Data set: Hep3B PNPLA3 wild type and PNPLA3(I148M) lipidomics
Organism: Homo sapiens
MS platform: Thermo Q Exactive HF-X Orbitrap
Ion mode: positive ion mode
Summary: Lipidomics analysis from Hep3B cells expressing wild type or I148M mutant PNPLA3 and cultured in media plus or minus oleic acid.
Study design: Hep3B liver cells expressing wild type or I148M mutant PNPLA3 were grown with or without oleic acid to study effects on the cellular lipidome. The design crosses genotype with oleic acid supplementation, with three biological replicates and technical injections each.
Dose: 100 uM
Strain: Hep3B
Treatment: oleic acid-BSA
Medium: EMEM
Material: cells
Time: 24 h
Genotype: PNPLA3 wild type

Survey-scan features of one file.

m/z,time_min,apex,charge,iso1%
656.5951,16.09,9.0e6,1,59
634.6132,16.09,8.4e6,1,43
824.6159,16.12,1.5e7,1,52
645.5428,16.39,1.5e7,1,43
640.5874,16.41,2.0e7,1,41
1294.1119,16.41,7.9e6,1,95
1136.8031,16.42,3.1e7,1,63
666.6030,16.44,7.5e7,1,47
671.5583,16.44,3.2e7,1,46
367.3205,16.44,2.0e7,1,25
631.5658,16.44,1.7e7,1,46
1320.1275,16.44,1.0e7,1,98
339.2892,16.45,1.6e7,1,26
827.7001,16.45,1.1e7,1,50
687.5323,16.45,1.1e7,1,48
670.6106,16.65,4.8e7,1,48
692.6660,16.65,1.4e7,1,44
648.6287,16.67,1.2e8,1,47
630.6182,16.67,1.0e8,1,49
1318.2324,16.67,8.4e6,1,99
967.8799,16.73,1.4e7,1,65
801.6845,16.74,3.6e7,1,53
606.6183,16.82,1.6e7,1,43
622.6133,16.83,1.9e7,1,46
604.6028,16.83,1.7e7,1,44
644.5954,16.85,1.5e7,1,43
828.6480,16.93,1.6e7,1,54
812.6976,17.04,1.0e7,-,-
648.6290,17.08,2.5e7,1,48
630.6185,17.08,2.1e7,1,47
670.6108,17.08,1.9e7,1,47
802.6320,17.12,8.7e6,1,54
870.6944,17.26,1.0e7,1,54
852.6467,17.26,9.2e6,1,55
967.8801,17.31,2.7e7,1,70
815.7002,17.34,1.3e8,1,54
837.6820,17.34,8.2e6,1,49
636.6290,17.38,1.0e7,1,46
618.6183,17.38,8.8e6,1,49
658.6117,17.38,8.0e6,1,45
1266.1313,17.46,1.1e7,1,90
634.6498,17.56,2.1e7,1,45
608.6342,17.68,1.0e7,1,48
634.6490,17.86,2.0e7,1,46
650.6445,17.87,5.6e7,1,47
632.6341,17.87,4.7e7,1,48
672.6266,17.87,2.7e7,1,48
830.6637,18.04,1.1e7,1,55
812.6551,18.15,1.6e7,1,58
890.7805,18.18,1.5e7,1,71
864.7648,18.20,8.3e6,1,62
1414.9747,18.30,8.2e6,1,82
1440.9901,18.40,1.1e7,1,83
764.6760,18.43,1.1e7,1,53
966.7545,18.44,8.1e6,1,61
882.7331,18.48,3.0e7,1,67
636.6652,18.56,1.6e7,1,42
892.7952,18.56,1.5e7,1,68
918.8116,18.56,1.3e7,1,87
916.7391,18.62,8.1e6,1,67
942.7548,18.66,1.3e7,1,73
890.7801,18.66,1.2e7,1,66
790.6919,18.71,1.1e7,1,54
1416.9904,18.72,2.1e7,1,87
840.7075,18.72,1.5e7,1,61
866.7235,18.75,3.3e7,1,63
383.3307,18.75,1.7e7,1,27
1443.0062,18.80,3.3e7,1,87
892.7392,18.81,4.1e7,1,65
968.7704,18.86,2.2e7,1,71
942.7550,18.87,1.0e7,1,66
1469.0217,18.88,2.2e7,1,88
919.7567,18.88,1.7e7,1,37
816.7075,18.96,3.3e7,1,56
842.7233,18.97,5.6e7,1,63
847.6780,18.97,8.8e6,1,62
771.6469,19.03,1.4e7,1,54
766.6918,19.05,1.3e8,1,52
944.7701,19.06,2.8e7,1,67
740.6761,19.06,2.7e7,1,52
521.4563,19.06,9.1e6,1,39
792.7074,19.08,1.9e8,1,57
994.7856,19.08,3.5e7,1,72
918.8115,19.08,1.3e7,1,68
968.7703,19.09,1.9e7,1,69
797.6624,19.09,1.5e7,1,61
918.7544,19.11,2.3e7,-,-
906.7543,19.11,8.6e6,1,61
1419.0057,19.12,1.9e7,1,88
804.7795,19.12,9.2e6,1,64
819.7259,19.15,8.4e7,1,32
823.6783,19.15,1.3e7,1,55
868.7385,19.16,1.0e8,1,59
1445.0211,19.16,4.1e7,1,88
894.7542,19.19,1.3e8,1,65
899.7096,19.19,8.4e6,1,74
818.7230,19.22,1.4e8,-,-
1471.0367,19.24,3.4e7,1,93
880.7173,19.27,9.1e7,1,65
863.6909,19.27,3.0e7,1,70
